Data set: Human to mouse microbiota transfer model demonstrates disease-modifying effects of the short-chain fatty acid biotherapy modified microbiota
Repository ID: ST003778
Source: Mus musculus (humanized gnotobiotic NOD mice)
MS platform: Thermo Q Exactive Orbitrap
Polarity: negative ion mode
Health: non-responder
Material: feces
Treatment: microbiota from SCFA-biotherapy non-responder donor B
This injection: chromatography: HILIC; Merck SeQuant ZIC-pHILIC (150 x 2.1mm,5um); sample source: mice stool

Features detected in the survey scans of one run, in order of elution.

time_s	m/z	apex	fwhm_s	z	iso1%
316	293.0669	1.4e6	25	-	-
316	281.0667	8.1e5	35	-	-
316	255.0873	4.6e5	14	-	-
316	304.0832	4.6e5	28	-	-
316	315.0716	4.4e5	4	-	-
316	366.1178	3.6e5	5	-	-
317	329.0669	1.4e6	36	-	-
317	335.0774	5.7e5	29	-	-
317	449.1080	5.2e5	34	-	-
317	125.8996	5.0e5	72	-	-
317	267.0870	4.3e5	55	-	-
317	207.0667	4.0e5	20	-	-
317	299.1273	3.8e5	4	-	-
317	334.0932	3.6e5	11	-	-
317	225.1607	3.2e5	8	-	-
317	301.0728	2.9e5	21	-	-
318	258.0852	1.7e6	33	-	-
318	283.0819	6.8e5	32	-	-
318	349.0928	6.1e5	30	-	-
318	351.1082	4.0e5	25	-	-
318	363.1459	3.6e5	15	-	-
318	299.0759	3.6e5	5	-	-
319	490.3612	1.2e6	64	-	-
319	313.1084	8.5e5	24	-	-
319	270.0975	6.1e5	49	-	-
319	114.9361	5.0e5	43	-	-
319	475.3713	4.6e5	25	-	-
319	459.3468	4.4e5	28	-	-
319	321.0615	3.8e5	16	-	-
319	327.2164	2.9e5	10	-	-
320	302.1721	8.8e5	37	-	-
320	379.1023	7.3e5	34	-	-
320	405.0492	5.4e5	64	-	-
320	228.0874	5.4e5	60	-	-
320	235.0618	4.8e5	36	-	-
320	257.1138	4.7e5	25	-	-
320	315.0992	4.4e5	30	-	-
320	305.0673	4.2e5	32	-	-
321	299.0562	9.5e5	16	-	-
321	376.1035	5.5e5	50	-	-
321	338.0887	4.5e5	39	-	-
321	235.6187	2.7e5	6	-	-
322	301.1434	8.0e5	33	-	-
322	339.0718	6.7e5	36	-	-
322	345.1341	5.1e5	26	-	-
322	153.0192	4.7e5	48	-	-
322	296.1135	4.4e5	29	-	-
322	431.2516	4.1e5	7	-	-
322	399.1666	4.0e5	15	-	-
322	339.1074	3.8e5	31	-	-
322	487.3083	3.6e5	7	-	-
322	207.0119	3.0e5	5	-	-
322	391.2000	2.8e5	8	-	-
322	167.0199	2.7e5	8	-	-
322	287.1261	2.6e5	9	-	-
322	217.0716	1.2e6	43	-	-
322	316.1667	1.0e6	19	-	-
322	196.0939	1.0e6	7	-	-
322	377.0874	9.5e5	30	-	-
322	307.0832	9.0e5	24	-	-
322	361.0926	5.6e5	29	-	-
322	206.0819	5.3e5	25	-	-
322	232.0627	4.9e5	22	-	-
322	410.2887	4.6e5	5	-	-
322	230.1031	4.5e5	58	-	-
322	364.1036	4.1e5	40	-	-
322	401.2176	3.9e5	6	-	-
322	169.0869	3.9e5	5	-	-
322	202.1084	3.8e5	25	-	-
322	365.1953	3.7e5	14	-	-
322	397.1125	3.6e5	15	-	-
322	242.0669	3.6e5	8	-	-
322	285.0977	3.5e5	28	-	-
322	315.0717	3.4e5	21	-	-
322	257.1031	3.0e5	12	-	-
322	350.1435	2.8e5	7	-	-
322	411.2381	2.8e5	9	-	-
323	395.0978	1.3e6	88	-	-
323	638.3116	8.0e5	10	-	-
323	327.1350	7.7e5	19	-	-
323	308.1135	6.1e5	55	-	-
323	247.1115	5.4e5	28	-	-
323	306.0981	5.2e5	35	-	-
323	216.0334	5.0e5	18	-	-
323	391.1746	4.6e5	10	-	-
323	127.0763	4.0e5	25	-	-
323	153.0556	4.0e5	32	-	-
323	296.1331	3.9e5	11	-	-
323	273.1464	3.7e5	13	-	-
323	211.0810	3.7e5	11	-	-
323	383.0976	3.7e5	8	-	-
323	310.1419	3.4e5	24	-	-
323	287.0927	3.4e5	15	-	-
323	489.3221	3.2e5	11	-	-
323	215.0927	3.1e5	32	-	-
323	318.1489	2.8e5	5	-	-
324	303.0891	1.4e6	27	-	-
324	298.1416	6.5e5	22	-	-
324	163.0400	5.9e5	18	-	-
324	363.1792	5.7e5	25	-	-
324	273.0618	5.5e5	35	-	-
324	280.0825	4.8e5	35	-	-
324	355.1028	4.7e5	50	-	-
324	394.1140	4.4e5	40	-	-
324	213.0768	4.4e5	71	-	-
324	320.1342	4.3e5	26	-	-
324	193.0507	4.3e5	36	-	-
324	195.0665	4.3e5	28	-	-
324	266.1030	4.2e5	6	-	-
324	359.1247	3.8e5	7	-	-
324	370.0956	3.7e5	8	-	-
324	299.1272	3.7e5	19	-	-
324	249.0418	3.6e5	14	-	-
324	236.0923	3.5e5	27	-	-
324	299.0755	3.5e5	45	-	-
324	351.0716	2.9e5	14	-	-
324	209.1184	2.5e5	10	-	-
325	287.1863	1.9e6	42	1	20
325	253.0709	1.7e6	55	-	-
325	267.0509	1.3e6	44	-	-
325	209.0819	8.5e5	36	-	-
325	243.0511	7.6e5	21	-	-
325	348.1086	7.1e5	36	-	-
325	353.0870	5.5e5	43	-	-
325	365.0867	4.7e5	28	-	-
325	212.0925	4.6e5	31	-	-
325	226.1081	4.5e5	8	-	-
325	262.0727	4.4e5	41	-	-
325	354.1191	3.9e5	15	-	-
325	183.0661	3.9e5	51	-	-
325	283.1177	3.6e5	6	-	-
325	342.1668	3.4e5	25	-	-
325	392.0987	2.9e5	10	-	-
325	327.1557	2.8e5	7	-	-
326	293.1507	2.6e6	41	1	16
326	215.1397	1.8e6	39	-	-
326	269.1392	1.2e6	32	-	-
326	311.0772	1.2e6	36	-	-
326	294.0980	1.1e6	50	-	-
326	224.0926	1.1e6	51	-	-
326	337.0920	9.8e5	20	-	-
326	241.0716	9.1e5	53	-	-
326	367.1025	8.3e5	15	-	-
326	238.0718	8.1e5	55	-	-
326	285.0615	8.0e5	41	-	-
326	195.0297	7.7e5	32	-	-
326	240.0875	6.7e5	44	-	-
326	301.0565	6.4e5	41	-	-
326	256.0823	5.5e5	36	-	-
326	265.0717	5.4e5	30	-	-
326	172.0979	5.1e5	29	-	-
326	322.0929	5.1e5	48	-	-
326	320.1139	4.6e5	36	-	-
326	331.1511	4.5e5	15	-	-
326	243.0880	4.4e5	66	-	-
326	320.0777	4.2e5	15	-	-
326	380.1343	4.0e5	15	-	-
326	368.1342	3.6e5	25	-	-
326	332.1824	3.5e5	25	-	-
326	263.0707	3.5e5	18	-	-
327	237.0403	1.7e6	55	-	-
327	295.0822	1.5e6	52	-	-
327	254.1023	1.5e6	22	-	-
327	378.1186	1.5e6	46	-	-
327	250.0720	1.1e6	32	-	-
327	244.0824	1.1e6	46	-	-
327	210.0770	8.7e5	61	-	-
327	269.1022	7.5e5	18	-	-
327	297.0974	7.5e5	15	-	-
327	315.1441	6.9e5	25	-	-
327	252.0875	5.8e5	69	-	-
327	282.0979	5.4e5	34	-	-
327	324.1076	5.2e5	60	-	-
327	297.0613	4.7e5	40	-	-
327	313.0923	4.4e5	75	-	-
327	254.0663	4.0e5	17	-	-
327	208.0615	3.9e5	59	-	-
327	334.0931	3.8e5	21	-	-
327	345.1671	3.2e5	8	-	-
327	328.1524	2.9e5	23	-	-
327	309.0614	2.9e5	26	-	-
328	236.0562	1.5e6	41	-	-
328	179.0348	1.4e6	63	-	-
328	312.1081	3.7e5	52	-	-
328	178.5955	3.5e5	5	-	-
328	116.9070	2.5e5	15	-	-
329	341.0871	7.8e5	45	-	-
329	198.0769	7.4e5	61	-	-
329	241.0829	7.1e5	22	-	-
329	360.1085	5.4e5	38	-	-
329	260.1137	5.4e5	53	-	-
329	380.1821	5.2e5	47	-	-
329	366.1186	4.2e5	26	-	-
329	285.1335	4.1e5	25	-	-
329	225.1607	3.9e5	16	-	-
329	229.1083	2.9e5	24	-	-
329	232.1186	2.8e5	33	-	-
329	445.2295	2.7e5	5	-	-
330	123.9019	7.7e5	57	-	-
330	361.1614	4.6e5	39	-	-
